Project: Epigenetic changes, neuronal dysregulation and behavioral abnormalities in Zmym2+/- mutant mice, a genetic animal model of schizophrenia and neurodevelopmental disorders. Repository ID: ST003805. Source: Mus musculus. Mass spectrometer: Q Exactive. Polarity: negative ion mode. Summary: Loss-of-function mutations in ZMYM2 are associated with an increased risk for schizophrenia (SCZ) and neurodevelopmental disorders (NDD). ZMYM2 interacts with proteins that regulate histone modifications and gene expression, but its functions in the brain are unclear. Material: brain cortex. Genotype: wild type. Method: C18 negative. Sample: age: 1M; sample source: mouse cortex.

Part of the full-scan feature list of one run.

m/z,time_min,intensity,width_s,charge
176.936,0.80,7.2e7,2,-
356.999,0.80,6.1e7,3,1
303.083,0.80,3.7e7,3,1
292.923,0.80,3.2e7,2,-
289.033,0.80,2.4e7,3,1
196.976,0.80,1.9e7,3,1
115.004,0.80,1.5e7,2,-
454.976,0.80,1.1e7,3,1
390.900,0.80,8.5e6,2,-
114.020,0.80,8.4e6,3,1
147.030,0.80,7.8e6,4,-
272.017,0.80,7.4e6,2,1
111.009,0.80,6.6e6,3,-
434.070,0.80,6.4e6,3,1
563.112,0.80,5.8e6,3,1
549.061,0.80,5.2e6,2,1
156.030,0.80,4.8e6,3,-
288.996,0.80,4.0e6,5,-
387.010,0.80,3.8e6,3,-
188.056,0.80,2.9e6,3,-
236.971,0.80,2.8e6,3,-
424.965,0.80,2.8e6,3,-
78.959,0.80,1.6e8,1,-
96.961,0.80,6.3e7,3,-
519.051,0.80,3.7e7,3,1
158.925,0.80,1.5e7,2,-
326.988,0.80,1.4e7,3,1
180.981,0.80,6.1e6,7,-
210.955,0.80,3.2e6,3,-
130.051,0.80,2.4e7,3,1
489.041,0.80,1.6e7,3,1
459.030,0.80,4.2e6,2,-
260.025,0.81,1.8e7,3,-
300.049,0.81,1.1e7,10,-
606.073,0.81,1.0e7,7,1
224.971,0.81,8.2e6,3,1
412.882,0.81,3.2e6,2,-
565.047,0.81,3.1e6,7,1
401.050,0.81,2.7e6,3,1
78.959,0.82,9.2e7,2,-
128.035,0.82,1.2e7,2,-
96.961,0.83,6.1e7,5,-
175.024,0.83,1.3e7,3,-
124.007,0.83,1.2e7,1,-
132.030,0.84,2.7e7,2,-
306.076,0.84,9.1e6,2,1
135.030,0.84,2.9e7,2,1
611.144,0.84,2.3e7,2,1
275.088,0.84,1.6e7,2,1
709.119,0.84,3.3e6,3,1
115.004,0.85,1.1e7,2,-
305.068,0.85,3.9e6,2,-
134.017,0.85,3.8e6,4,-
89.024,0.86,2.2e8,1,1
128.035,0.86,1.1e7,4,-
115.004,0.86,1.2e7,5,-
187.001,0.86,5.0e6,3,-
138.980,0.86,3.0e6,7,-
344.038,0.87,3.2e6,4,1
229.011,0.87,6.5e7,6,1
338.988,0.87,2.7e7,12,1
429.020,0.87,2.2e7,5,1
519.051,0.87,1.9e7,3,1
489.041,0.87,1.8e7,3,1
399.009,0.87,1.5e7,3,1
245.043,0.87,8.4e6,6,1
459.030,0.87,6.4e6,3,1
171.006,0.87,2.9e6,6,-
78.959,0.88,1.8e8,2,-
266.967,0.88,2.7e7,6,1
147.030,0.88,8.4e6,3,1
124.991,0.88,5.9e6,1,-
364.944,0.88,4.4e6,5,-
96.966,0.88,3.8e6,2,-
447.030,0.88,2.7e6,6,-
168.990,0.88,4.8e7,6,-
326.988,0.88,1.4e7,6,1
129.019,0.88,5.4e6,8,-
122.976,0.88,5.3e6,2,-
209.030,0.88,4.4e6,6,-
347.039,0.88,4.1e6,10,-
87.008,0.88,4.0e6,11,-
98.974,0.88,3.6e6,6,-
114.020,0.88,5.6e6,6,-
272.017,0.89,2.8e6,6,-
386.926,0.89,3.4e6,6,-
96.966,0.89,3.1e6,6,-
346.055,0.89,2.9e6,6,1
124.991,0.90,1.1e7,4,-
156.030,0.90,3.2e6,7,-
138.971,0.90,2.8e6,6,-
130.051,0.90,1.5e7,2,-
216.928,0.91,5.4e6,5,-
476.957,0.91,4.6e6,6,-
134.895,0.91,4.2e6,6,-
78.959,0.92,1.6e8,3,-
314.905,0.92,7.2e6,6,-
412.882,0.92,4.5e6,5,-
96.969,0.92,3.9e8,3,-
194.946,0.92,9.6e7,5,-
